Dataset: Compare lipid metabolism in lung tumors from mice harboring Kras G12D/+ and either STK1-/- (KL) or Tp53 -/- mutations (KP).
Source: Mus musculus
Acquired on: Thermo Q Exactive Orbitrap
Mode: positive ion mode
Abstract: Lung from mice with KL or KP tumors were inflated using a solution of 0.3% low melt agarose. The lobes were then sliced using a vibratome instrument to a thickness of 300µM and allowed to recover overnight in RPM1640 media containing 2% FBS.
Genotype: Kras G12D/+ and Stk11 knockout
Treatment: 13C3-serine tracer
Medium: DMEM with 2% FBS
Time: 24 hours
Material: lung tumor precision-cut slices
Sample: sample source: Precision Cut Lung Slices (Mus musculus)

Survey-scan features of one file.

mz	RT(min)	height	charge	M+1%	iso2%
332.320	6.99	1.6e6	1	20	11
512.416	6.99	1.5e6	1	27	5
468.313	6.99	1.4e6	1	21	-
261.242	6.99	1.2e6	1	17	-
466.293	6.99	7.0e5	-	-	-
590.321	7.01	5.7e6	1	32	6
558.295	7.01	7.9e5	1	32	-
678.397	7.01	7.7e5	-	-	-
579.387	7.01	7.4e5	1	30	-
736.439	7.04	6.3e5	1	43	-
624.387	7.05	2.7e6	1	31	7
692.413	7.05	1.4e6	1	37	-
748.439	7.06	1.5e6	1	27	-
672.385	7.06	9.0e5	1	36	-
468.389	7.07	2.0e6	1	24	-
356.315	7.07	5.9e5	1	24	-
636.387	7.08	3.5e6	1	37	4
500.274	7.08	6.3e5	1	23	-
524.274	7.09	1.9e6	1	28	-
548.274	7.09	1.7e6	1	24	9
570.355	7.09	1.4e6	1	38	13
422.324	7.10	1.1e6	1	28	-
508.339	7.11	1.4e6	-	-	-
478.329	7.11	1.1e6	1	33	-
555.388	7.13	1.9e6	1	26	-
718.429	7.14	2.8e6	1	40	7
534.295	7.14	2.4e6	1	23	7
424.363	7.17	2.1e6	1	22	-
452.277	7.17	1.3e6	1	24	-
732.445	7.17	1.2e6	1	44	-
744.444	7.17	1.5e6	1	40	-
678.435	7.18	1.3e6	1	40	-
528.308	7.18	8.8e5	1	32	-
546.355	7.19	1.5e6	1	30	-
694.429	7.19	6.0e5	-	-	-
307.333	7.20	2.7e6	1	19	-
289.323	7.20	2.3e6	1	18	-
730.428	7.20	7.1e5	1	46	-
568.360	7.21	7.0e5	1	31	-
313.273	7.22	2.2e6	1	20	-
476.275	7.22	1.3e6	1	23	-
632.392	7.22	1.1e6	1	37	7
315.232	7.22	6.9e5	1	24	-
282.279	7.23	3.1e6	1	21	12
638.403	7.23	3.0e6	1	33	7
704.411	7.23	2.1e6	1	41	-
698.400	7.23	1.5e6	1	36	-
668.413	7.24	5.4e6	1	34	7
634.369	7.24	3.5e6	1	28	4
300.290	7.24	3.2e6	1	23	-
690.395	7.24	1.5e6	1	32	-
618.376	7.24	9.8e5	1	39	-
596.356	7.24	5.6e5	1	32	-
648.385	7.24	5.3e6	1	30	6
351.229	7.24	4.3e6	1	23	3
329.247	7.24	1.1e6	1	20	-
421.340	7.24	1.1e6	1	26	-
381.335	7.24	8.3e5	1	31	-
652.418	7.25	1.6e6	1	36	9
402.357	7.25	8.1e5	1	22	-
296.295	7.25	6.7e5	1	15	-
570.355	7.26	4.3e6	1	30	5
601.334	7.26	3.6e6	1	30	-
380.337	7.26	1.7e6	-	-	-
363.310	7.26	1.6e6	1	19	-
623.316	7.26	1.3e6	1	27	-
674.402	7.26	1.1e6	1	37	-
616.359	7.26	1.0e6	1	37	-
258.279	7.26	8.6e5	1	16	-
336.326	7.26	5.7e5	-	-	-
662.402	7.27	2.5e6	1	42	-
341.305	7.27	1.3e6	1	22	-
285.242	7.27	1.0e6	1	18	-
608.392	7.28	1.6e6	-	-	-
688.417	7.28	1.1e6	1	43	-
309.242	7.29	5.9e5	-	-	-
529.323	7.30	1.9e6	1	32	-
538.314	7.30	8.1e5	-	-	-
600.324	7.30	6.4e5	-	-	-
526.313	7.31	3.1e6	1	38	-
507.324	7.31	6.5e5	-	-	-
404.315	7.33	2.5e6	1	26	-
515.313	7.33	1.5e6	2	59	-
594.308	7.33	8.2e5	-	-	-
552.329	7.34	9.0e5	1	31	-
478.329	7.35	2.3e6	-	-	-
370.331	7.36	1.4e6	-	-	-
529.311	7.36	7.8e5	1	36	-
336.310	7.38	7.7e5	1	21	-
528.308	7.38	2.7e6	-	-	-
546.355	7.38	2.3e6	1	34	8
319.284	7.38	1.5e6	1	21	-
710.461	7.38	8.4e5	1	55	-
534.295	7.39	3.4e6	1	34	7
341.305	7.39	1.2e6	1	21	-
315.174	7.40	2.2e6	1	22	-
513.318	7.40	2.1e6	1	30	-
495.310	7.40	1.3e6	-	-	-
690.434	7.41	2.7e6	1	46	-
555.388	7.41	2.2e6	1	24	-
